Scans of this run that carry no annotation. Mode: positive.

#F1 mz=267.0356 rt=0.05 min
73.047, 100 / 75.027, 3 / 91.058, 80 / 114.074, 4 / 211.027, 6 / 225.043, 5 / 227.022, 10 / 229.002, 32 / 240.946, 3 / 247.012, 4 / 248.988, 5 / 251.005, 8 / 252.983, 24 / 265.020, 20 / 267.035, 19

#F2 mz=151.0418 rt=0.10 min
53.968, 32 / 67.055, 41 / 73.047, 35 / 75.044, 44 / 81.070, 60 / 91.058, 39 / 93.037, 47 / 93.054, 78 / 95.086, 83 / 100.936, 100 / 109.065, 44 / 109.101, 58 / 123.080, 54 / 140.947, 35 / 151.042, 100

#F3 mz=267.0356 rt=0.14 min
73.047, 100 / 75.027, 3 / 91.058, 85 / 114.073, 4 / 211.027, 7 / 225.043, 6 / 227.023, 11 / 229.001, 36 / 247.013, 5 / 248.988, 4 / 250.968, 3 / 251.005, 8 / 252.983, 25 / 265.020, 22 / 267.035, 19

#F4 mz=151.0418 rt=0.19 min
61.036, 29 / 73.047, 50 / 75.045, 37 / 81.071, 65 / 93.055, 47 / 95.086, 65 / 100.936, 94 / 109.065, 58 / 123.081, 38 / 151.042, 100

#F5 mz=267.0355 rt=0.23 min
73.047, 100 / 91.058, 85 / 114.074, 4 / 211.027, 5 / 225.042, 7 / 227.023, 11 / 229.002, 35 / 240.947, 3 / 247.013, 5 / 248.989, 5 / 251.005, 8 / 252.983, 26 / 265.020, 21 / 267.035, 19

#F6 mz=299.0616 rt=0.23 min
73.047, 21 / 125.856, 20 / 222.090, 33 / 268.996, 28 / 269.979, 35 / 283.051, 17 / 285.028, 100

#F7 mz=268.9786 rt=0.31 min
77.817, 3 / 81.685, 3 / 87.007, 3 / 120.715, 3 / 153.462, 3 / 224.387, 3 / 268.978, 100

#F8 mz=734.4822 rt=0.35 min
74.097, 100 / 147.185, 14 / 183.163, 60 / 185.159, 57 / 303.334, 14 / 374.394, 5 / 418.860, 5

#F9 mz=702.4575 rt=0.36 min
74.097, 100 / 147.185, 16 / 173.016, 3 / 183.162, 98 / 185.160, 21 / 216.926, 20 / 292.226, 4 / 441.247, 3 / 496.302, 4

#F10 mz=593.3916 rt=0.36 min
74.097, 100 / 136.052, 4 / 147.186, 9 / 183.162, 53 / 185.159, 15 / 191.918, 3 / 376.330, 3 / 387.096, 4

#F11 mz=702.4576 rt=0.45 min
74.097, 100 / 147.186, 16 / 183.162, 95 / 185.158, 15 / 216.925, 18 / 292.229, 4 / 303.317, 6

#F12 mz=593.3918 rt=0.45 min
74.097, 100 / 147.186, 12 / 183.162, 60 / 185.160, 16 / 303.320, 6 / 398.677, 4

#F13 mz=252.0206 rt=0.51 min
162.994, 9 / 191.025, 5 / 203.025, 26 / 219.020, 15 / 229.005, 10 / 247.015, 100

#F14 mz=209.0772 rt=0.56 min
140.056, 7 / 158.066, 50 / 162.994, 15 / 168.051, 7 / 176.077, 28 / 186.061, 100 / 204.072, 21 / 209.077, 7

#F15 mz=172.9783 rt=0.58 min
68.983, 19 / 86.993, 37 / 90.904, 10 / 105.004, 43 / 123.015, 10 / 131.930, 13 / 133.915, 6 / 134.999, 10 / 149.940, 24 / 150.017, 7 / 153.009, 7 / 162.994, 100 / 168.027, 16 / 170.023, 11 / 170.976, 12

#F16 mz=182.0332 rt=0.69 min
58.954, 12 / 99.980, 28 / 100.025, 4 / 102.022, 7 / 117.991, 99 / 136.001, 100 / 141.007, 9 / 159.017, 16

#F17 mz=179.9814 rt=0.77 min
82.014, 34 / 100.025, 100 / 118.035, 43 / 123.041, 6 / 141.051, 3 / 156.965, 4 / 174.976, 6 / 179.981, 30

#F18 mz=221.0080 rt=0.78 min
64.016, 4 / 73.047, 24 / 80.948, 8 / 82.014, 29 / 91.058, 27 / 100.025, 50 / 118.035, 19 / 121.065, 3 / 128.019, 3 / 161.039, 3 / 179.981, 64 / 181.134, 3 / 182.200, 3 / 197.992, 100 / 202.998, 6 / 216.004, 4 / 221.008, 9

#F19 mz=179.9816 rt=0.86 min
82.014, 36 / 100.025, 100 / 118.035, 46 / 123.040, 4 / 156.965, 4 / 162.091, 5 / 174.976, 5 / 179.981, 30

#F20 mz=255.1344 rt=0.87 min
70.066, 3 / 80.948, 7 / 82.065, 2 / 117.055, 3 / 119.019, 3 / 128.019, 3 / 133.035, 11 / 145.035, 8 / 151.045, 4 / 157.035, 3 / 166.098, 3 / 175.046, 8 / 180.960, 6 / 182.107, 3 / 190.945, 3 / 192.986, 3 / 195.114, 6 / 208.955, 68 / 209.093, 2 / 209.130, 2 / 211.901, 3 / 212.992, 10 / 213.899, 7 / 220.213, 6 / 222.048, 2 / 226.967, 3 / 229.912, 3 / 231.001, 9 / 231.866, 4 / 231.908, 5 / 231.971, 9 / 237.087, 3 / 237.124, 7 / 249.875, 9 / 249.914, 6 / 255.137, 100

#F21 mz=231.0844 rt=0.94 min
53.056, 4 / 70.065, 4 / 84.045, 7 / 98.061, 6 / 105.004, 5 / 105.070, 4 / 131.085, 6 / 159.050, 5 / 166.946, 7 / 171.077, 5 / 172.097, 5 / 172.112, 6 / 184.956, 6 / 207.973, 6 / 208.956, 6 / 210.956, 6 / 213.061, 9 / 216.129, 6 / 231.084, 100

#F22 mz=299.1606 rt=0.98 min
74.097, 7 / 84.081, 6 / 95.049, 4 / 96.045, 5 / 98.061, 4 / 110.061, 5 / 138.055, 5 / 181.098, 4 / 183.868, 4 / 226.120, 4 / 239.141, 5 / 240.159, 10 / 253.118, 8 / 255.098, 6 / 265.074, 4 / 281.113, 14 / 281.151, 6 / 283.033, 6 / 299.163, 100

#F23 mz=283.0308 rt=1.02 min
65.939, 4 / 69.034, 5 / 83.033, 4 / 93.070, 4 / 95.050, 4 / 107.049, 4 / 110.060, 5 / 113.071, 4 / 144.043, 4 / 171.050, 6 / 189.060, 6 / 193.098, 7 / 209.091, 6 / 221.091, 4 / 221.131, 4 / 237.088, 8 / 247.105, 4 / 265.081, 12 / 265.118, 21 / 265.149, 4 / 266.999, 13 / 268.978, 100 / 269.010, 8 / 283.034, 4

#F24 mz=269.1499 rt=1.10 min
80.949, 6 / 107.086, 3 / 110.060, 3 / 133.065, 3 / 164.920, 5 / 169.200, 3 / 209.093, 3 / 209.129, 3 / 218.964, 8 / 225.158, 4 / 251.103, 7 / 251.138, 5 / 269.151, 100

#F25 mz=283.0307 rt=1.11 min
58.897, 4 / 61.973, 4 / 80.948, 4 / 87.891, 5 / 171.050, 6 / 183.122, 4 / 192.104, 5 / 219.112, 6 / 220.097, 8 / 221.200, 7 / 223.109, 7 / 247.108, 8 / 265.083, 9 / 265.119, 20 / 265.154, 5 / 266.101, 5 / 266.999, 18 / 268.978, 100 / 283.033, 7

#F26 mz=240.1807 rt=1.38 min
65.076, 29 / 70.066, 30 / 84.963, 26 / 89.061, 54 / 96.081, 45 / 102.055, 39 / 124.075, 31 / 134.058, 26 / 136.076, 27 / 137.059, 35 / 142.086, 91 / 150.092, 39 / 152.070, 39 / 162.055, 29 / 166.087, 44 / 178.087, 54 / 180.065, 50 / 180.100, 39 / 182.154, 100 / 190.086, 35 / 194.081, 69 / 194.154, 63 / 208.060, 52 / 218.071, 81 / 218.096, 40 / 222.076, 95 / 222.112, 59 / 222.149, 67 / 223.110, 38

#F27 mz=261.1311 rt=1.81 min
69.034, 3 / 83.049, 2 / 83.948, 2 / 95.049, 3 / 104.989, 2 / 105.070, 4 / 113.983, 3 / 131.086, 3 / 145.065, 3 / 145.102, 4 / 150.092, 3 / 159.081, 5 / 161.095, 3 / 171.080, 3 / 173.060, 3 / 173.096, 6 / 187.075, 4 / 189.151, 3 / 215.070, 4 / 215.106, 5 / 220.221, 8 / 220.244, 3 / 243.113, 4 / 244.095, 2 / 261.128, 100

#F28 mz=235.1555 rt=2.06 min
57.071, 4 / 72.081, 7 / 98.060, 4 / 105.034, 64 / 105.070, 3 / 114.103, 3 / 115.087, 19 / 119.086, 4 / 133.065, 4 / 134.060, 9 / 145.101, 3 / 161.060, 5 / 161.096, 3 / 175.075, 4 / 175.123, 50 / 176.107, 100 / 179.107, 5 / 189.091, 5 / 193.133, 5 / 217.098, 5 / 217.134, 8 / 218.129, 33 / 219.808, 4 / 235.153, 72

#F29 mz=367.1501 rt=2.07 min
74.097, 56 / 110.060, 22 / 143.085, 20 / 145.101, 19 / 152.070, 21 / 159.080, 20 / 169.101, 19 / 173.096, 23 / 177.090, 21 / 187.075, 28 / 189.091, 25 / 201.091, 27 / 203.069, 24 / 213.091, 20 / 215.106, 28 / 218.095, 48 / 229.085, 23 / 257.118, 17 / 261.078, 17 / 275.098, 27 / 285.078, 18 / 285.112, 20 / 289.115, 32 / 293.110, 17 / 303.092, 34 / 307.087, 27 / 307.127, 25 / 317.115, 18 / 321.103, 35 / 321.143, 22 / 331.127, 26 / 335.123, 33 / 349.099, 47 / 349.144, 56 / 349.180, 23 / 367.147, 100

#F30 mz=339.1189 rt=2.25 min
74.097, 56 / 105.070, 29 / 110.060, 30 / 117.070, 29 / 119.086, 29 / 124.076, 37 / 131.086, 30 / 143.086, 29 / 145.101, 33 / 147.080, 38 / 159.081, 45 / 162.092, 32 / 163.075, 39 / 173.096, 42 / 175.075, 46 / 187.075, 47 / 190.087, 66 / 191.070, 29 / 201.092, 32 / 205.086, 40 / 218.081, 32 / 229.087, 53 / 232.096, 44 / 247.098, 28 / 257.081, 32 / 261.123, 40 / 275.096, 42 / 276.122, 28 / 279.099, 32 / 279.134, 31 / 293.110, 70 / 307.093, 30 / 307.130, 40 / 321.110, 88 / 321.142, 87 / 339.114, 100

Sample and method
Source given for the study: environmental samples
Mass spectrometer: Q Exactive HF
Preparation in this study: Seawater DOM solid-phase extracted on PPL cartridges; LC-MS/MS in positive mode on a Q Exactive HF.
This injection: method: LC-MS/MS positive mode, Q Exactive HF; material: seawater dissolved organic matter; setting: ocean cast 43; extract: PPL solid-phase extraction
Study: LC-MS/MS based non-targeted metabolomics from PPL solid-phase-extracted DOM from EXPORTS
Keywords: DOM, LC-MS/MS
Repository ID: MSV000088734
